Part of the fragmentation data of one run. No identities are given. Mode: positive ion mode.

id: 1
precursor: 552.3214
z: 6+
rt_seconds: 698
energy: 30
masses: [237.076,243.152,265.166,281.102,282.106,283.175,325.129,369.155,383.697,385.092,413.181,429.118,457.207,517.171,535.182,546.646,546.979,552.323]
heights: [100,25,14,94,15,16,84,48,14,63,30,64,13,59,15,27,15,16]

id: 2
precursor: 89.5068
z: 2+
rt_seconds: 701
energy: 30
masses: [55.935,61.029,72.938,75.496,77.999,84.501,86.506,87.004,87.506,88.004,96.009,97.010,98.512,108.958,113.964,115.964,131.974,154.990]
heights: [6,10,28,4,5,3,4,80,3,3,15,3,22,13,100,5,59,15]

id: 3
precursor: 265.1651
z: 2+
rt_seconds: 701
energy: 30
masses: [51.280,63.948,70.635,73.029,89.060,90.692,95.085,149.023,181.195,193.050,193.064,210.406,252.812,338.235]
heights: [15,15,12,28,39,14,18,26,13,100,15,14,15,20]

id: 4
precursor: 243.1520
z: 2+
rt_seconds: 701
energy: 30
masses: [53.682,69.167,73.029,81.052,97.422,102.091,111.788]
heights: [33,100,60,31,38,33,36]

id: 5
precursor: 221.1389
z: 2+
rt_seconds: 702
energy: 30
masses: [54.205,57.070,73.029,80.055,89.059,97.423,111.081,119.049,127.183,137.097,163.113,165.091,175.148,193.158,203.181,258.136,392.842,426.653]
heights: [21,36,39,24,29,100,33,20,20,24,26,28,29,49,22,21,21,23]

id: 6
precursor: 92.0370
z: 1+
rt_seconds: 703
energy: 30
masses: [52.019,58.513,59.931,84.274,89.002]
heights: [100,14,17,11,87]

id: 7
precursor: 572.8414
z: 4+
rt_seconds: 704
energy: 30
masses: [166.087,168.107,175.097,176.076,177.112,193.050,194.053,198.089,199.125,221.139,237.076,243.151,265.165,281.102,325.128,369.155,413.179,448.139]
heights: [12,11,12,34,100,78,12,18,32,39,52,19,12,63,49,34,16,70]

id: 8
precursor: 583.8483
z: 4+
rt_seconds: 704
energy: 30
masses: [168.107,175.097,176.076,177.112,190.120,193.050,194.053,198.089,199.125,221.139,237.076,238.079,243.152,265.164,281.102,325.129,369.155,413.182]
heights: [13,13,33,100,11,95,11,21,27,45,71,11,9,11,74,59,36,19]

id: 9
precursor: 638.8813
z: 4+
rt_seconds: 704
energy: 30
masses: [175.096,176.076,177.112,193.050,194.053,198.089,199.125,221.139,237.076,238.080,243.151,281.102,282.106,283.175,301.155,325.129,369.155,413.180]
heights: [14,29,100,100,11,18,28,45,85,13,14,70,12,12,21,47,28,14]

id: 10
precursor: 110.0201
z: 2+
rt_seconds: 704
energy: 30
masses: [57.026,57.153,69.858,78.882,122.841,123.487]
heights: [51,51,100,56,51,57]

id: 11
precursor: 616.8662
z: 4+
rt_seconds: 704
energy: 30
masses: [175.097,176.076,177.112,193.050,198.089,199.125,220.102,221.139,229.652,237.076,243.151,251.665,265.165,281.102,283.175,325.129,369.155,413.181]
heights: [12,30,100,69,18,26,9,42,10,55,14,10,11,57,11,39,22,11]

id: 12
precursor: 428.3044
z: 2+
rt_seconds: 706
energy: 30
masses: [68.105,73.029,87.044,89.060,97.425,110.036,117.091,133.086,149.023,175.133,177.112,193.050,237.076,385.093,415.256,447.273,606.405,664.449]
heights: [17,17,23,100,14,24,52,50,11,17,21,30,17,20,12,19,12,12]

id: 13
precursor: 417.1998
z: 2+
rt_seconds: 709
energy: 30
masses: [89.060,133.086,162.031,184.044,184.546,193.049,195.123,206.057,206.559,303.115,303.616,311.628,325.128,325.630,333.642,385.091,429.119,473.144]
heights: [12,4,2,26,4,4,4,100,19,12,3,2,20,6,4,8,5,4]

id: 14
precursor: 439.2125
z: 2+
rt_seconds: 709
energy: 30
masses: [89.060,133.086,162.031,184.044,184.546,193.049,206.057,206.559,303.115,325.128,325.629,333.641,347.141,347.643,355.655,385.092,429.118,473.144]
heights: [15,6,3,24,4,5,100,22,4,16,6,4,15,5,5,10,7,6]

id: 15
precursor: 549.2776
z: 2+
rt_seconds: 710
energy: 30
masses: [87.044,88.023,89.060,110.036,133.086,149.023,177.112,193.050,194.053,206.058,237.076,281.102,385.092,427.226,429.118,435.738,531.760,888.479]
heights: [11,9,56,55,31,40,11,100,9,20,46,8,32,11,29,16,11,8]

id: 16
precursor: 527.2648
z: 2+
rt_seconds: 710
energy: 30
masses: [73.029,87.044,88.023,89.060,110.036,133.086,149.024,177.112,184.044,193.050,194.053,206.058,237.076,281.102,385.092,405.213,413.725,429.119]
heights: [17,18,14,69,63,42,39,14,10,100,8,30,42,10,33,10,14,21]

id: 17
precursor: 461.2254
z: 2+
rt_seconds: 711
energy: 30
masses: [89.060,133.086,184.044,184.546,193.049,206.058,206.559,325.129,325.630,347.142,347.643,355.655,369.154,369.656,377.668,385.092,429.118,473.144]
heights: [24,10,25,4,8,100,20,14,5,21,8,7,13,4,5,13,8,7]

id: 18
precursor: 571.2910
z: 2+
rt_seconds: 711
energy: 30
masses: [87.044,88.023,89.060,110.036,133.086,149.023,177.112,184.044,193.050,194.053,206.058,237.076,281.102,385.092,429.118,449.238,457.752,553.772]
heights: [13,9,64,52,40,37,13,9,100,7,27,50,10,38,41,9,14,15]

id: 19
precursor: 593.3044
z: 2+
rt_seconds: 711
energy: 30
masses: [87.044,88.023,89.060,110.036,133.086,149.023,177.112,184.044,193.050,206.058,237.076,281.102,303.170,385.092,429.118,479.765,575.786,740.463]
heights: [19,11,80,61,55,38,21,11,100,31,47,10,11,51,60,13,21,12]

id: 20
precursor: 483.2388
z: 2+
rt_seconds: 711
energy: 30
masses: [89.060,117.091,133.086,162.113,184.044,193.050,206.058,206.559,325.128,347.142,369.155,369.656,377.668,385.092,391.168,399.681,429.118,473.145]
heights: [28,11,11,8,25,8,100,22,6,11,17,6,8,15,9,6,9,8]

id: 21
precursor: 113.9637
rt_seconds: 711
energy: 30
masses: [52.442,63.569,65.030,67.873,67.877,71.488,84.473,97.424]
heights: [17,15,14,100,31,16,16,83]

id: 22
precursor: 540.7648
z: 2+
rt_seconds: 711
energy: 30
masses: [87.044,88.023,89.060,102.068,110.036,133.086,149.024,177.112,184.044,193.050,206.058,206.559,237.076,281.102,385.092,427.225,429.118,473.145]
heights: [23,15,90,9,70,53,40,19,37,87,100,17,41,11,27,8,26,9]

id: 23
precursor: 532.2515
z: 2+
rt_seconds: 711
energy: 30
masses: [87.044,88.023,89.060,101.060,110.036,133.086,149.023,162.031,177.112,184.044,193.050,206.058,206.559,237.076,281.102,385.092,429.118,473.145]
heights: [16,10,73,13,46,44,27,10,16,28,50,100,20,30,9,19,19,10]

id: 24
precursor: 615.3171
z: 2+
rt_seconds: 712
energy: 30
masses: [87.044,88.023,89.060,110.036,133.086,149.023,177.112,184.044,193.050,206.058,237.076,281.102,385.092,429.118,430.122,473.145,597.799,784.490]
heights: [24,11,88,63,62,42,22,17,100,49,48,13,47,67,10,11,16,10]

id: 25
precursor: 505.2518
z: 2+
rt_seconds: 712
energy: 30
masses: [89.060,133.086,184.044,193.050,206.058,206.559,325.129,347.142,369.154,377.668,385.092,391.168,391.669,399.681,413.181,421.693,429.118,473.145]
heights: [35,17,26,10,100,19,5,7,11,8,15,12,5,11,8,6,9,8]

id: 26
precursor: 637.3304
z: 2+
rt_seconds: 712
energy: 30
masses: [88.023,89.060,110.036,133.086,149.023,177.112,184.044,193.050,206.058,206.559,221.139,237.076,281.102,385.092,429.118,473.144,619.812,828.516]
heights: [13,100,66,78,37,30,20,88,54,12,14,45,14,47,69,15,15,12]

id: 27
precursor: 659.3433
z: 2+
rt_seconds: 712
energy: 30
masses: [102.068,110.036,133.086,149.024,177.112,184.044,193.050,206.058,206.559,221.139,237.076,281.102,385.092,429.118,430.122,473.144,641.825,872.543]
heights: [16,72,100,42,42,25,89,69,14,20,46,15,55,84,14,22,16,14]

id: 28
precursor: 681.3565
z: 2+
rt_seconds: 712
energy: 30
masses: [102.067,110.036,124.081,133.086,149.023,177.112,184.044,193.050,206.057,221.139,237.076,281.102,385.092,429.118,430.122,473.144,663.839,916.568]
heights: [15,63,12,100,37,39,21,76,63,17,40,13,51,78,13,20,15,11]

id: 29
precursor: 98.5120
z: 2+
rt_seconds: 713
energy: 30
masses: [55.055,55.935,56.943,57.935,68.562,70.066,72.938,79.055,81.070,87.004,90.948,96.010,97.009,98.512,113.964,116.972,131.974,154.991]
heights: [17,19,39,79,32,21,100,32,85,96,42,15,16,28,75,17,47,13]

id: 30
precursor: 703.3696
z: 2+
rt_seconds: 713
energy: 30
masses: [102.068,110.036,117.091,133.086,149.023,177.112,184.044,193.050,206.058,206.559,221.139,237.076,281.102,385.092,429.118,430.122,473.144,703.370]
heights: [15,58,12,100,45,42,29,82,76,15,17,38,15,56,73,13,24,13]

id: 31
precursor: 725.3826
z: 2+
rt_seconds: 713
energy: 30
masses: [102.068,110.036,117.091,133.086,149.024,177.112,184.044,193.050,206.058,206.559,221.139,237.076,341.066,385.092,429.118,430.122,473.144,725.380]
heights: [15,54,13,100,41,41,26,79,69,15,20,35,13,58,75,14,24,19]

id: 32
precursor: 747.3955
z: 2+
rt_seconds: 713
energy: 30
masses: [110.036,117.091,133.086,149.023,177.112,184.044,193.050,206.058,206.559,221.139,237.076,341.066,385.092,429.118,430.122,473.144,738.882,747.395]
heights: [51,13,100,41,45,26,82,71,14,22,35,14,68,87,15,31,16,28]

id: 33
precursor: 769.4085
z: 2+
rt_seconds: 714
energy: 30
masses: [110.036,117.091,133.086,149.024,177.112,184.044,193.050,206.058,206.559,221.139,237.076,281.102,341.066,385.092,429.118,430.122,473.144,769.410]
heights: [42,12,100,39,40,27,74,75,16,18,33,13,13,66,83,16,28,28]

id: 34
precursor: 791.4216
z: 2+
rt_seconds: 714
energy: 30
masses: [110.036,133.086,149.023,177.112,184.044,193.049,206.057,206.559,221.138,237.076,281.102,341.066,385.092,429.118,430.122,473.144,782.910,791.423]
heights: [32,100,38,37,34,68,73,15,19,28,13,13,59,72,15,26,14,30]

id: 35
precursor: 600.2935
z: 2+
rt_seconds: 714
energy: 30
masses: [87.044,89.060,102.068,103.039,110.036,133.086,149.024,162.031,177.112,184.044,193.050,206.058,206.559,221.139,237.076,299.139,385.092,429.119]
heights: [30,85,14,17,40,61,20,10,26,34,38,100,22,12,14,13,19,13]

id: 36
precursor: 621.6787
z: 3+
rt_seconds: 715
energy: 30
masses: [133.086,149.024,162.031,177.112,184.044,184.546,193.050,199.125,206.058,206.559,221.139,237.076,281.102,325.129,385.092,386.096,429.118,473.145]
heights: [47,21,10,22,32,6,41,6,100,22,10,17,7,5,26,5,20,11]

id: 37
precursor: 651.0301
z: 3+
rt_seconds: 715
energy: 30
masses: [149.023,162.031,177.112,184.044,184.546,193.050,199.125,206.058,206.559,221.139,237.076,281.102,325.129,385.092,386.096,429.118,473.145,517.171]
heights: [18,12,26,36,7,40,7,100,23,13,16,9,5,27,6,22,12,6]

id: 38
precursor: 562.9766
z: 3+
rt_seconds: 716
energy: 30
masses: [133.086,149.024,162.031,177.112,184.044,184.546,193.050,199.125,206.058,206.559,221.139,237.076,281.102,325.129,385.092,386.095,429.118,473.145]
heights: [38,12,8,16,28,5,19,4,100,21,7,7,5,4,15,5,10,8]

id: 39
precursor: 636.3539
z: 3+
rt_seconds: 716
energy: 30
masses: [133.086,149.024,162.031,177.112,184.044,184.546,193.050,199.125,206.058,206.559,221.139,237.076,281.103,345.145,346.148,385.092,429.119,473.145]
heights: [40,13,10,19,29,6,26,5,100,23,9,10,5,8,8,21,14,10]

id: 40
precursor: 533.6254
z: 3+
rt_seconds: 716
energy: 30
masses: [133.086,149.023,162.031,177.112,184.044,184.546,193.049,206.057,206.559,207.061,221.138,237.076,325.128,369.155,385.092,429.119,473.144,517.171]
heights: [30,7,8,13,27,6,14,100,24,4,5,4,4,4,15,8,9,3]

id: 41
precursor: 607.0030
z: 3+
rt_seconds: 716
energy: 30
masses: [133.086,149.023,162.031,177.112,184.044,184.546,193.050,199.125,206.057,206.559,207.060,221.138,237.076,281.102,325.129,385.092,429.118,473.144]
heights: [39,12,9,19,30,7,23,5,100,21,4,9,8,5,4,18,12,10]

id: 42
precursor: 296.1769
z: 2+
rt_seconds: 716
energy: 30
masses: [60.081,67.055,79.055,81.070,85.029,88.039,91.054,93.070,95.086,105.070,107.086,109.101,119.085,131.085,133.101,144.102,235.667,296.179]
heights: [25,16,15,15,100,10,15,11,14,12,9,8,10,9,9,13,13,16]

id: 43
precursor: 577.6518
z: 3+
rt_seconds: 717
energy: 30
masses: [124.081,131.070,133.086,149.024,162.031,177.112,184.044,184.546,193.050,199.125,206.058,206.559,207.061,221.139,237.076,385.092,429.119,473.145]
heights: [4,4,39,12,10,20,30,8,20,5,100,25,5,8,7,17,10,8]

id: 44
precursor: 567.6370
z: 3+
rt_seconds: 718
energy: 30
masses: [131.070,133.086,149.024,162.031,177.112,184.044,184.546,193.050,199.126,206.058,206.559,221.139,237.076,281.102,385.092,429.119,473.145,517.170]
heights: [4,34,10,8,15,27,6,16,4,100,23,6,5,4,15,8,8,4]

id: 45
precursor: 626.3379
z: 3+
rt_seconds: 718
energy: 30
masses: [131.070,133.086,149.023,162.031,177.112,184.044,184.546,193.049,199.125,206.058,206.559,221.139,237.076,281.102,325.128,385.092,429.118,473.145]
heights: [6,45,16,12,25,31,7,25,5,100,22,10,9,7,5,18,11,8]

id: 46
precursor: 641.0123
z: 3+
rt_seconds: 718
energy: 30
masses: [133.086,146.094,149.023,162.031,177.112,184.044,184.546,193.050,199.125,206.057,206.559,221.138,237.076,281.102,325.129,385.092,429.118,473.144]
heights: [43,5,18,14,26,39,8,30,6,100,26,11,11,8,5,20,12,9]

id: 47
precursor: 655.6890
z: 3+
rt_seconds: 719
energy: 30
masses: [146.094,149.023,155.099,162.031,175.097,177.112,184.044,184.546,193.050,199.126,206.058,206.559,221.139,237.076,281.102,385.092,429.119,473.145]
heights: [6,14,5,11,5,28,34,7,31,8,100,25,15,12,8,18,12,10]

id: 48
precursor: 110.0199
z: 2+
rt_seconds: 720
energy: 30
masses: [51.013,52.023,69.431,69.434,95.845,97.422,124.397,132.423,214.407]
heights: [90,63,65,100,67,80,70,73,77]

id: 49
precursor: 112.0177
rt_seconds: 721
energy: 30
masses: [67.797,67.801,91.025,97.421,97.428]
heights: [100,56,26,73,31]

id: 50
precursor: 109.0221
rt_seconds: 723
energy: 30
masses: [54.420,65.884,67.965,68.682,97.421,97.427]
heights: [13,13,100,12,26,27]

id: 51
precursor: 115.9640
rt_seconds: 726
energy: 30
masses: [70.066,72.969]
heights: [100,56]

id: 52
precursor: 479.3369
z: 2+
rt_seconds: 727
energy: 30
masses: [73.029,87.044,88.023,89.060,101.060,110.036,117.091,133.086,162.031,175.132,177.112,184.044,206.058,206.559,479.335,650.432,708.472,766.515]
heights: [18,46,12,100,14,17,68,69,14,15,28,26,53,13,18,16,12,19]

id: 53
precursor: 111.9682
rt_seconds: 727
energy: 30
masses: [68.563,68.567,85.692,97.426,100.192,110.422]
heights: [99,100,41,83,46,42]

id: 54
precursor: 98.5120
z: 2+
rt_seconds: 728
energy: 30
masses: [55.055,55.935,56.943,57.935,72.938,79.055,81.070,87.004,88.004,90.948,96.009,97.010,98.512,108.958,113.964,115.964,116.972,131.974]
heights: [8,11,47,73,100,15,34,80,19,32,21,9,24,7,91,14,19,40]

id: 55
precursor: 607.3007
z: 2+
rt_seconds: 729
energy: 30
masses: [87.044,89.060,110.036,133.086,149.024,177.112,184.044,193.050,206.058,206.559,237.076,281.102,302.079,385.092,429.118,473.145,493.763,589.784]
heights: [35,97,53,71,38,28,27,100,85,18,47,14,25,43,57,15,15,15]

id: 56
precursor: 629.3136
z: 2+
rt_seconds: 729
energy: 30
masses: [87.044,89.060,101.060,102.068,103.039,110.036,133.086,149.024,177.112,184.044,193.050,206.058,206.559,221.139,237.076,302.079,385.092,429.118]
heights: [38,100,20,15,15,45,74,35,31,33,71,95,22,13,30,34,28,34]

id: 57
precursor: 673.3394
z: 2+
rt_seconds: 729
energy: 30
masses: [102.068,103.039,110.036,117.091,133.086,149.023,162.031,177.112,184.044,193.050,206.058,206.559,221.139,237.076,302.079,302.581,385.092,429.118]
heights: [16,16,40,12,83,33,12,39,36,50,100,20,15,19,36,13,24,19]

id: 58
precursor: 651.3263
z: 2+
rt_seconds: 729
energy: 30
masses: [102.068,103.039,110.036,117.091,133.086,149.024,177.112,184.044,193.050,206.058,206.559,221.139,237.076,302.079,302.581,385.092,429.118,473.144]
heights: [12,17,36,13,80,30,35,36,55,100,28,14,21,38,15,27,24,11]

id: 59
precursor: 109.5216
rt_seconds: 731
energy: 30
masses: [58.224,70.040,105.529]
heights: [91,100,77]

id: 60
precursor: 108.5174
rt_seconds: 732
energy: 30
masses: [56.404,69.289,70.630,86.858,92.889]
heights: [89,100,96,83,97]

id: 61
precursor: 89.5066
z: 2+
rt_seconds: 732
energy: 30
masses: [55.935,72.938,75.496,77.999,87.004,87.506,88.004,89.507,96.009,97.009,98.512,108.958,110.020,113.964,114.966,115.964,131.974,154.990]
heights: [5,24,4,6,82,4,2,3,12,2,22,12,4,100,2,5,57,16]

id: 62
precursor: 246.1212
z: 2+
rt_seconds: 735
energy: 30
masses: [68.072,81.070,83.086,95.085,105.070,107.085,147.117,179.559,186.567,191.066,193.574,206.582,225.607,226.894,234.614,235.115,243.618,246.122]
heights: [12,15,13,22,15,13,11,20,11,11,17,14,13,15,100,27,23,42]

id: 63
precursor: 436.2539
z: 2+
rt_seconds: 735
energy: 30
masses: [89.060,110.036,133.086,184.044,193.049,206.057,337.254,355.263,356.267,382.225,391.228,400.233,407.167,409.182,427.192,445.203,463.214,504.240]
heights: [10,6,7,9,6,18,6,100,22,6,7,9,10,30,29,14,23,6]

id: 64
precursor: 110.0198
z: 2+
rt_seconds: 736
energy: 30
masses: [53.307,58.557,68.730,73.688,75.468,77.651,82.879,85.067,87.961,97.422,103.238,113.736,115.145,141.270,198.469]
heights: [22,23,100,21,26,21,28,27,29,35,31,26,25,25,24]

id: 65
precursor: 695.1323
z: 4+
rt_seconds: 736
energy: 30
masses: [193.050,199.125,206.058,206.559,221.139,237.076,280.065,281.102,302.079,302.581,303.081,325.128,385.092,429.119,473.144,577.135,621.162,920.834]
heights: [67,10,71,16,15,23,13,11,100,35,9,7,28,16,8,13,9,10]

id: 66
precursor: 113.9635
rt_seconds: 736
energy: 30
masses: [77.285,97.426]
heights: [20,100]

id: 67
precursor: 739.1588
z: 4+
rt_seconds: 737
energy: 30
masses: [206.058,206.559,221.139,237.076,280.066,281.102,302.079,302.580,303.082,325.129,369.155,385.092,429.118,457.115,473.144,577.133,621.162,665.190]
heights: [83,19,17,36,13,17,100,40,9,11,8,33,21,8,10,18,12,8]

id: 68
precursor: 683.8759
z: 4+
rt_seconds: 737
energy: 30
masses: [193.050,199.125,206.058,206.559,221.139,237.076,280.065,281.102,302.079,302.581,303.082,325.129,385.092,429.119,473.145,577.134,621.162,906.164]
heights: [51,7,54,12,15,18,10,11,100,36,8,6,19,14,6,11,8,7]

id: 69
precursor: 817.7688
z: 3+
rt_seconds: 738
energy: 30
masses: [177.112,184.044,193.049,206.058,237.076,280.065,281.102,302.079,302.580,355.263,356.267,373.274,374.277,385.092,409.162,429.118,577.135,621.161]
heights: [27,16,73,49,29,12,13,85,30,100,21,57,15,28,35,18,19,21]

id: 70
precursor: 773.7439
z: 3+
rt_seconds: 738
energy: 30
masses: [177.112,184.044,193.049,194.053,206.057,206.559,221.138,237.076,280.066,281.102,302.079,302.580,385.092,429.118,577.135,621.160,768.074,773.746]
heights: [29,19,80,9,60,13,14,33,11,13,100,35,29,17,21,26,10,12]

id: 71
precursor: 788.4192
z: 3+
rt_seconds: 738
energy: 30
masses: [177.112,184.044,193.049,206.057,206.559,221.139,237.076,280.065,281.102,302.079,302.580,385.092,429.118,577.134,621.160,622.164,665.186,788.424]
heights: [28,15,73,52,14,13,31,10,13,100,33,30,17,20,29,9,11,13]

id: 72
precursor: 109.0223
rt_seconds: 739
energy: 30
masses: [52.876,68.083,69.836,94.917]
heights: [83,76,100,84]

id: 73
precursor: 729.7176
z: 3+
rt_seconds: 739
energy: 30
masses: [177.112,184.044,193.050,194.053,206.058,206.559,221.139,237.076,280.066,281.102,302.079,302.581,303.082,385.092,429.119,577.135,621.161,665.187]
heights: [22,19,66,7,50,12,11,24,12,12,100,40,8,22,14,14,14,8]

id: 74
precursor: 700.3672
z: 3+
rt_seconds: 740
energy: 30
masses: [149.023,177.112,184.044,193.050,206.058,206.559,221.139,237.076,280.065,281.102,302.079,302.581,385.092,429.118,473.145,577.135,621.161,665.187]
heights: [40,21,15,72,48,11,10,51,11,9,100,37,25,21,11,16,16,16]

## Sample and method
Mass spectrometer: Thermo Scientific Q Exactive Plus
Accession: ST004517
